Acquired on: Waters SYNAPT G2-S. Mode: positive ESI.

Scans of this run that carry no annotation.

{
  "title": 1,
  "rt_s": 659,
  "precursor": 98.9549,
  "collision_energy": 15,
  "peaks": [[83.806, 0.58], [77.647, 1.00]]
}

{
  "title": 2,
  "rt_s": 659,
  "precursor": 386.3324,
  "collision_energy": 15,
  "peaks": [[386.332, 1.00], [328.265, 0.01], [327.256, 0.07], [225.218, 0.03], [179.029, 0.01], [144.096, 0.05], [129.073, 0.01], [116.065, 0.01], [86.026, 0.01], [85.021, 0.16]]
}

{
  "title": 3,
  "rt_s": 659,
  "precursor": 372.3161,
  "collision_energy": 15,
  "peaks": [[372.316, 1.00], [315.244, 0.02], [314.244, 0.03], [313.238, 0.10], [211.199, 0.03], [195.025, 0.02], [179.030, 0.02], [144.096, 0.06], [118.991, 0.02], [85.021, 0.20]]
}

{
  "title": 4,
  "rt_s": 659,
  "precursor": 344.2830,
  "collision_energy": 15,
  "peaks": [[344.283, 0.58], [309.904, 0.61], [277.099, 0.29], [246.755, 0.28], [226.980, 0.37], [213.116, 0.53], [158.879, 0.34], [139.067, 0.39], [129.962, 0.32], [85.021, 1.00]]
}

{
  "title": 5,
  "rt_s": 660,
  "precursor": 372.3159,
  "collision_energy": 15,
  "peaks": [[372.316, 1.00], [364.346, 0.03], [313.239, 0.07], [311.034, 0.03], [153.122, 0.04], [149.054, 0.03], [145.100, 0.03], [144.096, 0.09], [85.021, 0.34], [84.077, 0.03]]
}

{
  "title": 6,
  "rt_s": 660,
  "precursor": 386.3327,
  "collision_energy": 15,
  "peaks": [[386.332, 1.00], [327.254, 0.08], [225.221, 0.03], [208.886, 0.02], [144.096, 0.04], [137.128, 0.02], [112.115, 0.02], [109.093, 0.02], [85.022, 0.22], [84.073, 0.02]]
}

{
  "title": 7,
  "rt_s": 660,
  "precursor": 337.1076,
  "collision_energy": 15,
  "peaks": [[337.107, 1.00], [301.876, 0.03], [300.776, 0.03], [268.035, 0.03], [236.099, 0.04], [212.198, 0.03], [210.876, 0.03], [208.161, 0.05], [191.178, 0.08], [167.041, 0.03]]
}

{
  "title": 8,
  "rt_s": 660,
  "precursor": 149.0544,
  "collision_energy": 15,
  "peaks": [[149.055, 0.93], [141.063, 0.10], [135.076, 0.21], [105.027, 1.00], [93.027, 0.27], [77.031, 0.92]]
}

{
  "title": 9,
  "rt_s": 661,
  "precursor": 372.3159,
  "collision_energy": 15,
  "peaks": [[372.315, 1.00], [314.238, 0.03], [313.240, 0.06], [221.080, 0.02], [211.204, 0.02], [195.026, 0.02], [145.102, 0.02], [144.096, 0.10], [86.026, 0.04], [85.021, 0.34]]
}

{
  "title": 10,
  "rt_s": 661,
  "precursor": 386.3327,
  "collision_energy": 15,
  "peaks": [[386.331, 1.00], [327.254, 0.11], [237.079, 0.05], [179.031, 0.05], [158.113, 0.03], [144.097, 0.06], [95.946, 0.03], [86.024, 0.05], [85.021, 0.17], [81.064, 0.03]]
}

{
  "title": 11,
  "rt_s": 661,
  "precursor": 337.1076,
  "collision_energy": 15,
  "peaks": [[337.107, 1.00], [254.853, 0.03], [254.017, 0.03], [218.123, 0.03], [192.948, 0.04], [190.878, 0.03], [165.987, 0.05], [162.871, 0.04], [139.142, 0.04], [109.058, 0.04]]
}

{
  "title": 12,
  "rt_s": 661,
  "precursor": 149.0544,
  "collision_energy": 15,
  "peaks": [[149.056, 0.27], [137.927, 0.06], [105.027, 1.00], [77.034, 0.14]]
}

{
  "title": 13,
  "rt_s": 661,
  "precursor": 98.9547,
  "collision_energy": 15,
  "peaks": [[55.566, 1.00]]
}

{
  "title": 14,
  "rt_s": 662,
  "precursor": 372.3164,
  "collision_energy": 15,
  "peaks": [[372.316, 1.00], [313.237, 0.15], [255.066, 0.04], [211.204, 0.03], [179.030, 0.04], [144.095, 0.03], [123.111, 0.03], [86.024, 0.03], [85.021, 0.43], [81.063, 0.03]]
}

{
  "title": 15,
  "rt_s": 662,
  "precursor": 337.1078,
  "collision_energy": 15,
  "peaks": [[337.107, 1.00], [322.358, 0.07], [301.904, 0.06], [296.291, 0.04], [265.088, 0.09], [238.981, 0.04], [221.076, 0.06], [143.083, 0.05], [135.112, 0.04], [133.094, 0.07]]
}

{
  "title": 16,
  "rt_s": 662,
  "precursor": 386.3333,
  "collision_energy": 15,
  "peaks": [[386.334, 1.00], [329.270, 0.11], [327.254, 0.10], [224.100, 0.09], [219.115, 0.08], [179.031, 0.16], [135.024, 0.12], [99.036, 0.14], [81.064, 0.09], [67.048, 0.19]]
}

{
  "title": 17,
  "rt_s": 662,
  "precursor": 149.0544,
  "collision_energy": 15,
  "peaks": [[149.053, 0.48], [122.089, 0.10], [106.027, 0.23], [105.028, 1.00], [77.031, 0.31]]
}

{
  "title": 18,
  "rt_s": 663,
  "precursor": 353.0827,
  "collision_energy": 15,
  "peaks": [[325.218, 1.00], [308.087, 0.28], [306.033, 0.24], [271.165, 0.25], [255.171, 0.30], [204.090, 0.31], [200.114, 0.37], [161.125, 0.29], [147.114, 0.39], [110.049, 0.37]]
}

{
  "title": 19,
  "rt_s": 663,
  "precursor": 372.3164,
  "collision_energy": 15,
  "peaks": [[372.317, 1.00], [314.241, 0.02], [313.241, 0.09], [237.162, 0.02], [232.080, 0.01], [195.025, 0.02], [179.029, 0.03], [144.097, 0.08], [118.994, 0.01], [85.021, 0.19]]
}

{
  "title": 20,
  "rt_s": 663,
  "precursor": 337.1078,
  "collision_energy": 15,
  "peaks": [[337.107, 1.00], [321.265, 0.04], [296.114, 0.03], [247.243, 0.04], [235.091, 0.04], [179.044, 0.04], [153.123, 0.04], [130.989, 0.05], [114.942, 0.04], [81.063, 0.05]]
}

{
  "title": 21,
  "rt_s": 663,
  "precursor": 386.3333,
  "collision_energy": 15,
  "peaks": [[386.337, 1.00], [327.259, 0.13], [277.114, 0.11], [225.218, 0.14], [179.029, 0.25], [161.074, 0.17], [159.125, 0.13], [99.037, 0.17], [95.079, 0.11], [85.021, 0.10]]
}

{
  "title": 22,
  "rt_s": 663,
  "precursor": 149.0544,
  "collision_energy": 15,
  "peaks": [[149.053, 0.21], [115.050, 0.21], [106.067, 0.67], [105.026, 1.00], [77.068, 0.19], [77.033, 0.28]]
}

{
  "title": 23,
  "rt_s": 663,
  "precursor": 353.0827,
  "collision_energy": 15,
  "peaks": [[325.215, 0.42], [255.169, 0.22], [250.134, 0.22], [247.131, 0.27], [180.098, 0.22], [173.125, 0.26], [167.067, 0.44], [164.867, 1.00], [110.052, 0.23], [99.073, 0.27]]
}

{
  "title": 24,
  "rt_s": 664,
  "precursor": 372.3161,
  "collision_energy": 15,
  "peaks": [[372.316, 1.00], [351.940, 0.02], [314.241, 0.02], [313.237, 0.16], [234.801, 0.02], [215.195, 0.02], [144.096, 0.08], [88.995, 0.03], [86.025, 0.02], [85.022, 0.27]]
}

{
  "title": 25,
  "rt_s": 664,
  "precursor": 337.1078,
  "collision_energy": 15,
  "peaks": [[337.106, 1.00], [295.195, 0.10], [276.089, 0.33], [237.823, 0.15], [195.174, 0.15], [194.878, 0.12], [194.020, 0.13], [120.861, 0.12], [120.012, 0.15], [114.084, 0.18]]
}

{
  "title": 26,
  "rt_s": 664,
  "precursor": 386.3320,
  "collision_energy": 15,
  "peaks": [[386.338, 1.00], [327.203, 0.31], [319.801, 0.68], [269.810, 0.26], [243.114, 0.24], [179.027, 0.39], [135.058, 0.26], [118.991, 0.24], [101.039, 0.29], [99.007, 0.25]]
}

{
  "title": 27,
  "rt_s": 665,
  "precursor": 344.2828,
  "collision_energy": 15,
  "peaks": [[344.279, 1.00], [317.209, 0.15], [303.191, 0.21], [302.229, 0.19], [231.166, 0.17], [220.071, 0.17], [189.065, 0.19], [163.057, 0.17], [144.097, 0.15], [85.022, 0.45]]
}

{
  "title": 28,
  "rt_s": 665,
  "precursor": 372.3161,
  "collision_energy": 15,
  "peaks": [[372.316, 1.00], [313.238, 0.14], [195.024, 0.02], [179.031, 0.10], [144.104, 0.04], [144.099, 0.03], [144.094, 0.03], [121.006, 0.02], [95.079, 0.05], [85.022, 0.33]]
}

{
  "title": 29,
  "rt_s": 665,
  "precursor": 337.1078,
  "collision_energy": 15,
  "peaks": [[337.106, 1.00], [304.287, 0.18], [298.972, 0.19], [265.122, 0.18], [256.122, 0.14], [205.096, 0.34], [149.126, 0.22], [133.023, 0.16], [114.122, 0.37], [111.073, 0.19]]
}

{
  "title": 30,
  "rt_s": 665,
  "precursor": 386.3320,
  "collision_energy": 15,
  "peaks": [[386.334, 1.00], [352.290, 0.11], [311.865, 0.16], [283.076, 0.18], [269.247, 0.15], [251.089, 0.17], [219.073, 0.14], [179.032, 0.22], [145.040, 0.12], [99.039, 0.17]]
}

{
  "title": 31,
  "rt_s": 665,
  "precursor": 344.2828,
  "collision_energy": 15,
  "peaks": [[344.286, 1.00], [285.209, 0.37], [239.062, 0.22], [229.101, 0.13], [225.049, 0.14], [174.014, 0.16], [166.162, 0.14], [144.095, 0.15], [105.026, 0.13], [85.022, 0.30]]
}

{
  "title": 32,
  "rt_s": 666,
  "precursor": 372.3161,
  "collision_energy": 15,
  "peaks": [[372.316, 1.00], [340.423, 0.02], [313.237, 0.05], [229.214, 0.03], [211.202, 0.04], [195.025, 0.04], [179.030, 0.06], [144.096, 0.07], [118.992, 0.03], [85.021, 0.30]]
}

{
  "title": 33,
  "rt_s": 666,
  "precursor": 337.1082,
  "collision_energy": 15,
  "peaks": [[337.103, 1.00], [303.310, 0.26], [298.160, 0.18], [297.061, 0.15], [265.161, 0.16], [256.069, 0.25], [237.125, 0.15], [226.875, 0.21], [138.127, 0.33], [123.108, 0.24]]
}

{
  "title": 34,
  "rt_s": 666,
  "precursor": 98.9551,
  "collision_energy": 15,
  "peaks": [[72.487, 1.00]]
}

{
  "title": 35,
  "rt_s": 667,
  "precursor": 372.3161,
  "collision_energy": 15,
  "peaks": [[372.316, 1.00], [313.240, 0.13], [229.215, 0.04], [211.203, 0.04], [197.042, 0.04], [195.027, 0.06], [144.096, 0.05], [85.022, 0.25], [82.067, 0.03], [81.064, 0.03]]
}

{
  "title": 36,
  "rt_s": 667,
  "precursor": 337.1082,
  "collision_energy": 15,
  "peaks": [[337.107, 1.00], [335.106, 0.16], [296.331, 0.20], [288.294, 0.44], [207.820, 0.27], [190.072, 0.33], [188.120, 0.18], [187.144, 0.21], [178.076, 0.21], [168.061, 0.19]]
}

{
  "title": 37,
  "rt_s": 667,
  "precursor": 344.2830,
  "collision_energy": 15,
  "peaks": [[344.287, 0.75], [344.279, 0.82], [299.167, 0.70], [285.211, 0.93], [196.969, 0.62], [194.833, 0.32], [163.102, 0.39], [145.061, 0.38], [115.048, 0.51], [85.022, 1.00]]
}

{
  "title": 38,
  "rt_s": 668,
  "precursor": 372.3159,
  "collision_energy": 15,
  "peaks": [[372.315, 1.00], [313.244, 0.06], [313.237, 0.13], [306.664, 0.05], [199.091, 0.05], [179.030, 0.05], [144.095, 0.10], [131.981, 0.05], [85.021, 0.50], [84.073, 0.05]]
}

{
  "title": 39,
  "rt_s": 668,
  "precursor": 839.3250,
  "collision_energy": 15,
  "peaks": [[839.323, 1.00], [835.180, 0.01], [785.813, 0.01], [773.299, 0.02], [770.942, 0.02], [768.306, 0.01], [720.849, 0.01], [707.437, 0.02], [680.093, 0.01], [370.921, 0.02]]
}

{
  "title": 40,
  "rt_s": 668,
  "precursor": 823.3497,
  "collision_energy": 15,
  "peaks": [[823.348, 1.00], [753.323, 0.02], [752.329, 0.07], [751.324, 0.11], [711.284, 0.02], [680.302, 0.04], [680.283, 0.01], [679.296, 0.03], [655.869, 0.01], [113.054, 0.02]]
}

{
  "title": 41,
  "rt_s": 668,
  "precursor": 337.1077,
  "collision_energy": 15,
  "peaks": [[337.110, 1.00], [256.216, 0.24], [255.163, 0.47], [203.012, 0.30], [201.088, 0.27], [180.864, 0.22], [149.130, 0.72], [139.144, 0.40], [122.987, 0.21], [88.069, 0.19]]
}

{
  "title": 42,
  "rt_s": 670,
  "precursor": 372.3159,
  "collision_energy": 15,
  "peaks": [[372.318, 1.00], [313.239, 0.07], [226.213, 0.05], [219.064, 0.05], [195.026, 0.05], [179.030, 0.04], [144.098, 0.12], [121.007, 0.04], [85.021, 0.46], [81.064, 0.06]]
}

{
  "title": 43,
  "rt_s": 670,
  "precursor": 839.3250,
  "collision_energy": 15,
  "peaks": [[839.323, 1.00], [782.734, 0.02], [769.309, 0.01], [768.300, 0.01], [767.298, 0.01], [751.394, 0.01], [745.031, 0.01], [686.979, 0.02], [659.238, 0.01], [613.905, 0.01]]
}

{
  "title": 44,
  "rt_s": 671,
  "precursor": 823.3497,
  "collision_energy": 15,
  "peaks": [[823.350, 1.00], [753.330, 0.04], [752.326, 0.07], [751.321, 0.13], [711.290, 0.03], [679.312, 0.01], [679.296, 0.02], [639.268, 0.02], [558.363, 0.01], [113.052, 0.02]]
}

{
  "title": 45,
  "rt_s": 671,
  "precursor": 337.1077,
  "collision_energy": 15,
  "peaks": [[309.238, 0.59], [304.307, 0.49], [276.198, 0.51], [230.168, 0.69], [213.036, 0.40], [207.841, 0.49], [167.141, 1.00], [97.961, 0.49], [93.062, 0.50], [81.065, 0.63]]
}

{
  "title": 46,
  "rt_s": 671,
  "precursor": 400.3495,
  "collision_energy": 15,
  "peaks": [[400.349, 1.00], [342.275, 0.02], [341.272, 0.08], [283.264, 0.02], [239.238, 0.02], [144.096, 0.05], [129.074, 0.01], [95.079, 0.01], [85.022, 0.18], [84.074, 0.01]]
}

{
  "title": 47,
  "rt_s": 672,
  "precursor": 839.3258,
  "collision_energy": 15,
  "peaks": [[839.327, 1.00], [779.033, 0.02], [743.394, 0.02], [687.046, 0.01], [652.574, 0.01], [611.758, 0.01], [608.366, 0.01], [530.174, 0.01], [510.820, 0.02], [477.807, 0.01]]
}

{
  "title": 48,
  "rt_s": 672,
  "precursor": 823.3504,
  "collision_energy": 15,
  "peaks": [[823.349, 1.00], [751.326, 0.16], [636.202, 0.05], [615.595, 0.04], [423.335, 0.21], [422.332, 0.16], [372.967, 0.04], [365.259, 0.07], [364.258, 0.13], [363.255, 0.18]]
}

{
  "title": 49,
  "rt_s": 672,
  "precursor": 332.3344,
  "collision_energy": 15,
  "peaks": [[332.335, 1.00], [287.084, 0.06], [260.850, 0.05], [250.990, 0.03], [250.888, 0.05], [241.270, 0.20], [240.267, 0.30], [212.985, 0.04], [171.006, 0.04], [91.048, 0.20]]
}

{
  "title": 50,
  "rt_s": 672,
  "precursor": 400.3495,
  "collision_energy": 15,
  "peaks": [[400.350, 1.00], [342.275, 0.02], [341.273, 0.10], [283.264, 0.01], [239.235, 0.01], [144.097, 0.06], [95.079, 0.01], [86.025, 0.01], [85.022, 0.20], [84.074, 0.01]]
}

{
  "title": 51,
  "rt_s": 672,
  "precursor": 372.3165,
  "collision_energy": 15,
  "peaks": [[372.317, 1.00], [313.243, 0.07], [313.238, 0.09], [268.167, 0.05], [237.076, 0.05], [222.080, 0.05], [195.027, 0.12], [179.030, 0.13], [144.097, 0.10], [85.022, 0.46]]
}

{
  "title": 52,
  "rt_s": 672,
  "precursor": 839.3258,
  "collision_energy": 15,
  "peaks": [[839.322, 1.00], [800.508, 0.07], [686.370, 0.08], [646.675, 0.10], [579.816, 0.10], [560.253, 0.09], [512.423, 0.09], [439.312, 0.21], [438.305, 0.13], [380.233, 0.10]]
}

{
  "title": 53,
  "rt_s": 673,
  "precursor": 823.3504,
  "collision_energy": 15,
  "peaks": [[823.340, 0.13], [626.988, 0.11], [626.488, 0.12], [427.312, 0.32], [426.814, 0.29], [423.335, 0.49], [422.332, 0.52], [365.260, 0.14], [364.258, 0.84], [363.256, 1.00]]
}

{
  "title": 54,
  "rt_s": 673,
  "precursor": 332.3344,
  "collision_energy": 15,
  "peaks": [[332.336, 1.00], [284.085, 0.03], [275.023, 0.03], [241.274, 0.05], [240.267, 0.43], [205.116, 0.03], [165.086, 0.03], [119.076, 0.03], [97.923, 0.02], [91.047, 0.12]]
}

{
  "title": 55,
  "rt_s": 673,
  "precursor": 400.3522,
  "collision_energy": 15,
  "peaks": [[400.350, 1.00], [342.275, 0.03], [341.272, 0.14], [239.236, 0.01], [144.096, 0.07], [86.025, 0.01], [85.022, 0.27], [84.074, 0.01]]
}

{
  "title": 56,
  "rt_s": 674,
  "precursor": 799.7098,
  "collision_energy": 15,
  "peaks": [[799.708, 0.04], [402.356, 0.03], [401.352, 0.25], [400.349, 1.00], [341.271, 0.03]]
}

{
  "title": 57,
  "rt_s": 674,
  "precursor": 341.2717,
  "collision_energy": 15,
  "peaks": [[303.121, 0.05], [244.789, 0.04], [186.018, 0.04], [175.868, 0.07], [120.930, 0.03], [98.946, 0.04], [86.025, 0.05], [85.021, 1.00], [84.074, 0.07], [83.078, 0.03]]
}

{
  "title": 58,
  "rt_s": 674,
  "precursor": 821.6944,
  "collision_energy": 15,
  "peaks": [[821.693, 0.09], [424.339, 0.04], [423.337, 0.20], [422.332, 0.78], [365.262, 0.04], [364.259, 0.19], [363.255, 1.00]]
}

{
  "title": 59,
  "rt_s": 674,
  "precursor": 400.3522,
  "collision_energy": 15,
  "peaks": [[400.350, 1.00], [342.275, 0.03], [341.272, 0.14], [239.235, 0.02], [144.096, 0.07], [95.079, 0.01], [86.025, 0.01], [85.022, 0.27]]
}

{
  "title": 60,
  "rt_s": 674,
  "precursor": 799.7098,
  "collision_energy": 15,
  "peaks": [[799.709, 0.04], [402.356, 0.03], [401.352, 0.22], [400.349, 1.00]]
}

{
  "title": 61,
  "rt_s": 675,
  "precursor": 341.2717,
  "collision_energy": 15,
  "peaks": [[301.083, 0.06], [286.911, 0.08], [275.177, 0.13], [216.091, 0.07], [178.073, 0.06], [105.028, 0.19], [96.081, 0.07], [86.024, 0.07], [85.021, 1.00], [81.064, 0.06]]
}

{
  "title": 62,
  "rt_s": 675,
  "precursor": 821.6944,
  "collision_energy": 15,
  "peaks": [[821.693, 0.11], [424.337, 0.03], [423.334, 0.19], [422.333, 0.73], [364.259, 0.25], [363.255, 1.00]]
}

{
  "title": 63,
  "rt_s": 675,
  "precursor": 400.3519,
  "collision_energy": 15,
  "peaks": [[400.350, 1.00], [342.275, 0.03], [341.272, 0.12], [239.235, 0.01], [144.096, 0.06], [95.079, 0.01], [86.025, 0.01], [85.022, 0.24], [84.074, 0.01]]
}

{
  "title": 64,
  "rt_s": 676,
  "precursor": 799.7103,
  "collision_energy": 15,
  "peaks": [[799.710, 0.04], [402.355, 0.03], [401.352, 0.23], [400.349, 1.00], [341.272, 0.03]]
}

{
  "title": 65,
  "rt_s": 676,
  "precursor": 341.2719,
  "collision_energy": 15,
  "peaks": [[320.032, 0.07], [311.198, 0.11], [274.102, 0.05], [258.898, 0.04], [195.075, 0.08], [156.900, 0.14], [154.995, 0.06], [93.063, 0.06], [86.026, 0.04], [85.021, 1.00]]
}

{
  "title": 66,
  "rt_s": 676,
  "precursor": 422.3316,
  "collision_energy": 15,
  "peaks": [[370.321, 0.05], [364.262, 0.07], [364.253, 0.11], [363.255, 1.00], [200.763, 0.03], [75.021, 0.04]]
}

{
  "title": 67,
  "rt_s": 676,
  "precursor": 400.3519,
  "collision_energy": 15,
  "peaks": [[400.350, 1.00], [342.276, 0.02], [341.273, 0.10], [239.235, 0.01], [144.096, 0.04], [109.095, 0.01], [95.079, 0.01], [86.025, 0.01], [85.022, 0.20], [84.074, 0.01]]
}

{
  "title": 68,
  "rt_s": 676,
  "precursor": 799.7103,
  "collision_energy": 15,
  "peaks": [[799.709, 0.06], [402.356, 0.04], [401.353, 0.24], [400.349, 1.00]]
}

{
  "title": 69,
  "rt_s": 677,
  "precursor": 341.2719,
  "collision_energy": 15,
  "peaks": [[334.754, 0.10], [317.250, 0.11], [283.345, 0.10], [226.077, 0.14], [214.234, 0.08], [185.893, 0.07], [144.097, 0.14], [119.080, 0.11], [85.021, 1.00], [84.073, 0.11]]
}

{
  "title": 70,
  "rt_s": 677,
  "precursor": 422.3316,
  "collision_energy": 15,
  "peaks": [[407.250, 0.09], [386.303, 0.05], [367.152, 0.05], [364.259, 0.15], [363.815, 0.15], [363.254, 1.00], [337.074, 0.04], [283.084, 0.05], [227.202, 0.04], [192.921, 0.04]]
}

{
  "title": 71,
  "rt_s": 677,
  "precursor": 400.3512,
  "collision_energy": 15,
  "peaks": [[400.349, 1.00], [342.276, 0.02], [341.272, 0.08], [239.235, 0.01], [144.097, 0.04], [95.079, 0.01], [86.025, 0.01], [85.021, 0.19], [84.074, 0.01]]
}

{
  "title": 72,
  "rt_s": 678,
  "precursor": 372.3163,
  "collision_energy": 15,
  "peaks": [[372.316, 1.00], [339.164, 0.08], [313.278, 0.07], [237.079, 0.08], [197.041, 0.09], [179.030, 0.09], [118.991, 0.12], [112.116, 0.06], [87.038, 0.05], [85.022, 0.30]]
}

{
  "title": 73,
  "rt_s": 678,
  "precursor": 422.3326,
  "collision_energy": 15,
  "peaks": [[387.754, 0.11], [364.266, 0.12], [364.253, 0.31], [363.255, 1.00], [270.226, 0.13], [261.781, 0.13], [249.802, 0.10], [164.066, 0.19], [135.024, 0.11], [107.003, 0.10]]
}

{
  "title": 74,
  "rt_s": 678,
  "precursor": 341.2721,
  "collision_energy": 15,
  "peaks": [[336.091, 0.60], [332.020, 0.53], [330.833, 0.62], [304.164, 0.45], [237.904, 0.40], [230.889, 0.44], [169.013, 0.33], [164.010, 0.32], [85.021, 1.00], [81.064, 0.50]]
}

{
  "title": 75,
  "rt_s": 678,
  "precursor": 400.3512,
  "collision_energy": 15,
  "peaks": [[400.349, 1.00], [342.276, 0.02], [341.272, 0.08], [283.263, 0.01], [239.235, 0.01], [144.096, 0.04], [86.025, 0.01], [85.022, 0.17], [84.074, 0.01], [81.063, 0.01]]
}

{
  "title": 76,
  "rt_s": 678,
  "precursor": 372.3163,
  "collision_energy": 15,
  "peaks": [[372.316, 1.00], [321.915, 0.12], [314.244, 0.16], [283.264, 0.21], [197.043, 0.15], [179.030, 0.16], [144.096, 0.16], [142.055, 0.12], [97.095, 0.11], [85.022, 0.76]]
}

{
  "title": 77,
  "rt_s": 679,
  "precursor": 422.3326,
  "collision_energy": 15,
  "peaks": [[378.169, 0.16], [364.257, 0.42], [363.253, 1.00], [363.152, 0.23], [321.211, 0.21], [241.216, 0.16], [233.083, 0.18], [192.067, 0.20], [157.029, 0.25], [107.002, 0.20]]
}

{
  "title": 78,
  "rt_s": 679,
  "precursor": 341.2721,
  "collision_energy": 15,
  "peaks": [[299.291, 0.32], [285.203, 0.31], [267.079, 0.42], [231.086, 0.28], [205.844, 0.38], [197.083, 0.38], [182.882, 0.38], [169.061, 0.23], [159.112, 0.29], [119.042, 1.00]]
}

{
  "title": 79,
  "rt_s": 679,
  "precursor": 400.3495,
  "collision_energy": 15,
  "peaks": [[400.349, 1.00], [342.275, 0.02], [341.271, 0.07], [283.263, 0.01], [239.235, 0.01], [144.096, 0.03], [95.079, 0.01], [86.025, 0.01], [85.022, 0.17], [84.074, 0.01]]
}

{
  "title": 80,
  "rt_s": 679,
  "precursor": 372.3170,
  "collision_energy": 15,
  "peaks": [[372.318, 1.00], [353.304, 0.08], [313.237, 0.12], [283.264, 0.35], [283.257, 0.10], [195.025, 0.05], [183.053, 0.05], [179.030, 0.12], [119.989, 0.06], [85.022, 0.18]]
}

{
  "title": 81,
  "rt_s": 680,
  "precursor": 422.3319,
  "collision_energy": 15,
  "peaks": [[414.105, 0.27], [368.144, 0.31], [364.250, 0.45], [363.253, 1.00], [351.220, 0.48], [341.207, 0.41], [341.151, 0.23], [324.335, 0.38], [286.137, 0.35], [178.093, 0.33]]
}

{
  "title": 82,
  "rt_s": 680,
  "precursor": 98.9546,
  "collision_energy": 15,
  "peaks": [[69.493, 0.74], [52.620, 1.00]]
}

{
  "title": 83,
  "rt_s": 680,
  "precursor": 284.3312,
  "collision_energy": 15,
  "peaks": [[284.331, 1.00], [215.032, 0.09], [204.844, 0.08], [160.972, 0.06], [157.081, 0.07], [155.980, 0.08], [135.090, 0.06], [133.096, 0.10], [128.960, 0.07], [74.929, 0.09]]
}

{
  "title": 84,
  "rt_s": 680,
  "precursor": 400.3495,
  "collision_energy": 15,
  "peaks": [[400.349, 1.00], [342.278, 0.02], [341.271, 0.06], [283.263, 0.02], [239.235, 0.01], [144.096, 0.04], [109.094, 0.01], [95.079, 0.01], [86.024, 0.01], [85.021, 0.16]]
}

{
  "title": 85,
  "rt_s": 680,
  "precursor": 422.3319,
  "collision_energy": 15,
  "peaks": [[389.153, 0.62], [384.180, 0.28], [381.153, 0.46], [368.264, 0.43], [363.258, 1.00], [363.250, 0.82], [361.130, 0.55], [311.089, 0.38], [282.290, 0.40], [233.222, 0.58]]
}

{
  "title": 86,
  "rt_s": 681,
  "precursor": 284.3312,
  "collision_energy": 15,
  "peaks": [[284.330, 1.00], [250.046, 0.07], [237.035, 0.10], [229.155, 0.07], [215.129, 0.12], [213.031, 0.07], [202.853, 0.07], [176.852, 0.13], [169.056, 0.07], [133.096, 0.09]]
}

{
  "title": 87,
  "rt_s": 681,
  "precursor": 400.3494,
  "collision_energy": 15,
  "peaks": [[400.349, 1.00], [342.275, 0.02], [341.272, 0.07], [283.263, 0.03], [144.098, 0.05], [144.094, 0.02], [95.081, 0.01], [86.025, 0.02], [85.022, 0.21], [84.073, 0.01]]
}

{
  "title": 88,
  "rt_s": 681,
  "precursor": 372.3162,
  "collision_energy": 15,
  "peaks": [[372.313, 0.53], [313.240, 0.08], [284.270, 0.24], [283.263, 1.00], [179.030, 0.13], [144.095, 0.06], [118.992, 0.08], [97.094, 0.07], [85.021, 0.22], [81.065, 0.06]]
}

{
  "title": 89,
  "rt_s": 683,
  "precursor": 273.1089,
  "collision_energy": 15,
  "peaks": [[236.053, 0.49], [219.121, 0.72], [204.200, 0.50], [190.078, 0.34], [187.027, 0.50], [174.097, 0.36], [160.858, 0.50], [144.076, 0.53], [119.990, 0.44], [119.080, 1.00]]
}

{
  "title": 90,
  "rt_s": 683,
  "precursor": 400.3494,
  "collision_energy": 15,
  "peaks": [[400.349, 1.00], [342.278, 0.01], [341.275, 0.09], [283.262, 0.04], [180.033, 0.01], [179.032, 0.01], [145.100, 0.01], [144.097, 0.04], [86.025, 0.01], [85.022, 0.18]]
}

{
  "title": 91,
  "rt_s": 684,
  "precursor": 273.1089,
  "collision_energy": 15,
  "peaks": [[259.118, 0.52], [244.019, 0.51], [232.203, 0.48], [217.147, 0.80], [212.930, 0.52], [193.063, 0.51], [159.029, 1.00], [135.072, 0.52], [131.053, 0.52], [122.080, 0.74]]
}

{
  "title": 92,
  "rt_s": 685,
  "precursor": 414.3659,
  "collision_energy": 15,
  "peaks": [[414.365, 1.00], [372.313, 0.04], [314.246, 0.03], [314.240, 0.04], [313.239, 0.30], [211.203, 0.05], [186.146, 0.02], [144.097, 0.05], [95.079, 0.02], [85.021, 0.31]]
}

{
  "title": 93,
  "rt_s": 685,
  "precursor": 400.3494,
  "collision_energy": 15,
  "peaks": [[400.349, 1.00], [351.977, 0.01], [342.276, 0.02], [341.272, 0.08], [284.268, 0.02], [283.263, 0.02], [283.258, 0.01], [239.234, 0.03], [144.096, 0.06], [85.022, 0.22]]
}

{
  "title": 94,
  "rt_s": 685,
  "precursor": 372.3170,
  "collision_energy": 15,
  "peaks": [[372.315, 1.00], [313.239, 0.76], [284.269, 0.20], [196.023, 0.15], [195.023, 0.24], [179.031, 0.53], [144.094, 0.19], [118.994, 0.17], [118.989, 0.23], [85.022, 0.46]]
}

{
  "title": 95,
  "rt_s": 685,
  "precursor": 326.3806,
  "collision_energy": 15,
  "peaks": [[326.381, 1.00], [318.092, 0.02], [312.140, 0.02], [225.161, 0.02], [202.851, 0.03], [187.223, 0.03], [186.217, 0.11], [184.202, 0.02], [152.055, 0.02], [64.889, 0.02]]
}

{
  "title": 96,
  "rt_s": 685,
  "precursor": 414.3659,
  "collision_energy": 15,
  "peaks": [[414.366, 1.00], [372.317, 0.04], [315.246, 0.01], [314.244, 0.05], [313.239, 0.27], [211.204, 0.03], [144.096, 0.03], [109.094, 0.02], [86.025, 0.02], [85.022, 0.29]]
}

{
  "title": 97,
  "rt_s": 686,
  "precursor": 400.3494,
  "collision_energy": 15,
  "peaks": [[400.348, 1.00], [342.276, 0.02], [341.275, 0.09], [284.265, 0.01], [283.262, 0.07], [239.238, 0.02], [144.099, 0.02], [86.025, 0.03], [85.022, 0.18], [84.073, 0.01]]
}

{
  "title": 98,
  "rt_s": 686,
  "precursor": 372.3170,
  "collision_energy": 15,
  "peaks": [[372.315, 1.00], [283.266, 0.18], [197.041, 0.09], [196.831, 0.09], [195.027, 0.16], [179.030, 0.16], [178.959, 0.11], [123.040, 0.10], [86.027, 0.08], [85.023, 0.30]]
}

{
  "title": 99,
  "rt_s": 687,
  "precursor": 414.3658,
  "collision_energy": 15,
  "peaks": [[414.366, 1.00], [372.316, 0.06], [314.244, 0.05], [314.236, 0.02], [313.240, 0.28], [211.201, 0.03], [144.097, 0.03], [86.024, 0.01], [85.021, 0.25], [81.063, 0.02]]
}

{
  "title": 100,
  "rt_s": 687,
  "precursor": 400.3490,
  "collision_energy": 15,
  "peaks": [[400.349, 1.00], [342.276, 0.02], [341.273, 0.06], [341.259, 0.01], [295.983, 0.02], [283.264, 0.03], [168.982, 0.02], [144.097, 0.05], [85.021, 0.15], [83.078, 0.01]]
}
